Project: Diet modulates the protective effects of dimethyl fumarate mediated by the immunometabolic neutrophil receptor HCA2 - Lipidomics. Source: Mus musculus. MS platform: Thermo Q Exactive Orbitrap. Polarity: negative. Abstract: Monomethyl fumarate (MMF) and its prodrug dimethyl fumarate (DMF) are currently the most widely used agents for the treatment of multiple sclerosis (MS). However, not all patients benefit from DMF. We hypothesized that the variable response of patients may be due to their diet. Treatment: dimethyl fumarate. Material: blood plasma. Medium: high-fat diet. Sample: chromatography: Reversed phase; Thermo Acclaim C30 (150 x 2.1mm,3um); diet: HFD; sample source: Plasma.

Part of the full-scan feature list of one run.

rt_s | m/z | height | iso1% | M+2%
99 | 315.041 | 5.2e5 | - | -
99 | 556.328 | 3.4e5 | - | -
99 | 309.170 | 3.0e5 | - | -
99 | 348.998 | 2.1e5 | - | -
100 | 431.220 | 2.2e5 | - | -
102 | 395.243 | 5.8e5 | 28 | -
102 | 761.354 | 1.6e5 | 55 | -
102 | 313.238 | 1.1e5 | - | -
103 | 351.217 | 1.4e5 | - | -
103 | 391.285 | 6.8e4 | - | -
103 | 457.212 | 4.0e4 | - | -
103 | 294.179 | 4.0e4 | - | -
105 | 257.176 | 1.6e5 | - | -
105 | 267.114 | 1.4e5 | - | -
105 | 349.238 | 1.3e5 | - | -
105 | 492.279 | 7.6e4 | 30 | -
105 | 384.185 | 3.9e4 | - | -
105 | 604.326 | 3.6e4 | - | -
107 | 482.294 | 1.2e5 | 41 | -
107 | 341.197 | 7.8e4 | - | -
107 | 687.071 | 5.6e4 | - | -
107 | 348.233 | 4.2e4 | - | -
107 | 693.136 | 3.7e4 | - | -
108 | 281.176 | 1.2e5 | 19 | -
108 | 420.218 | 1.2e5 | 34 | -
108 | 515.305 | 8.8e4 | 40 | -
108 | 449.327 | 7.9e4 | 31 | -
108 | 269.176 | 6.6e4 | - | -
108 | 410.200 | 4.9e4 | 33 | -
108 | 319.191 | 4.1e4 | - | -
108 | 445.296 | 4.1e4 | - | -
111 | 356.190 | 5.5e4 | - | -
114 | 343.063 | 6.2e4 | - | -
116 | 295.191 | 2.1e5 | 17 | -
116 | 534.284 | 5.7e4 | 33 | -
116 | 403.066 | 4.0e4 | - | -
116 | 305.174 | 3.8e4 | - | -
117 | 283.191 | 5.0e5 | 21 | 1
117 | 277.181 | 1.8e5 | 20 | -
117 | 321.147 | 4.4e4 | 21 | -
117 | 315.137 | 4.3e4 | 29 | -
117 | 785.140 | 3.6e4 | - | -
119 | 377.162 | 5.0e4 | - | -
119 | 655.444 | 3.7e4 | - | -
121 | 297.153 | 7.4e5 | 17 | 5
121 | 321.207 | 5.7e4 | 22 | -
121 | 499.293 | 3.9e4 | - | -
122 | 377.270 | 1.4e5 | 25 | -
124 | 309.207 | 1.2e5 | 26 | -
125 | 485.069 | 1.2e5 | 29 | 13
126 | 710.980 | 4.5e4 | - | -
126 | 580.326 | 3.9e4 | - | -
131 | 610.316 | 1.0e5 | 32 | -
131 | 587.319 | 5.1e4 | - | -
132 | 550.294 | 6.4e4 | 37 | -
132 | 297.207 | 5.1e4 | - | -
133 | 309.174 | 7.0e5 | 14 | -
133 | 315.254 | 1.8e5 | - | -
133 | 501.300 | 1.3e5 | - | -
133 | 526.294 | 6.1e4 | - | -
133 | 434.973 | 3.9e4 | - | -
133 | 522.263 | 3.7e4 | - | -
134 | 326.187 | 2.3e5 | - | -
134 | 536.300 | 2.1e5 | 30 | -
134 | 285.207 | 1.8e5 | - | -
134 | 577.375 | 6.8e4 | 54 | -
134 | 423.182 | 6.3e4 | - | -
134 | 335.223 | 4.3e4 | - | -
137 | 630.302 | 2.0e5 | - | -
137 | 643.290 | 6.5e4 | - | -
137 | 323.169 | 6.5e4 | - | -
137 | 295.227 | 5.8e4 | - | -
137 | 552.287 | 4.7e4 | - | -
137 | 431.316 | 4.6e4 | - | -
138 | 452.278 | 7.5e5 | 28 | -
138 | 580.287 | 1.4e5 | - | -
138 | 687.277 | 1.4e5 | - | -
138 | 277.217 | 1.3e5 | 23 | -
138 | 379.156 | 1.2e5 | - | -
138 | 606.341 | 1.2e5 | - | -
138 | 479.337 | 8.3e4 | - | -
138 | 316.045 | 6.7e4 | - | -
138 | 698.290 | 6.6e4 | - | -
138 | 311.159 | 5.9e4 | - | -
141 | 353.200 | 7.9e5 | 24 | -
141 | 311.222 | 2.7e5 | 21 | -
143 | 429.300 | 2.3e5 | - | -
143 | 637.395 | 1.1e5 | - | -
145 | 680.318 | 3.8e5 | - | -
145 | 606.302 | 3.5e5 | - | -
148 | 327.232 | 7.4e5 | - | -
148 | 1105.648 | 5.6e5 | 70 | -
148 | 450.262 | 2.8e5 | - | -
153 | 293.178 | 7.3e5 | - | -
161 | 505.257 | 4.0e5 | - | -
163 | 466.293 | 7.1e5 | - | -
164 | 529.330 | 3.8e5 | - | -
166 | 1134.682 | 3.9e5 | - | -
166 | 434.236 | 3.5e5 | - | -
166 | 315.041 | 2.9e5 | - | -
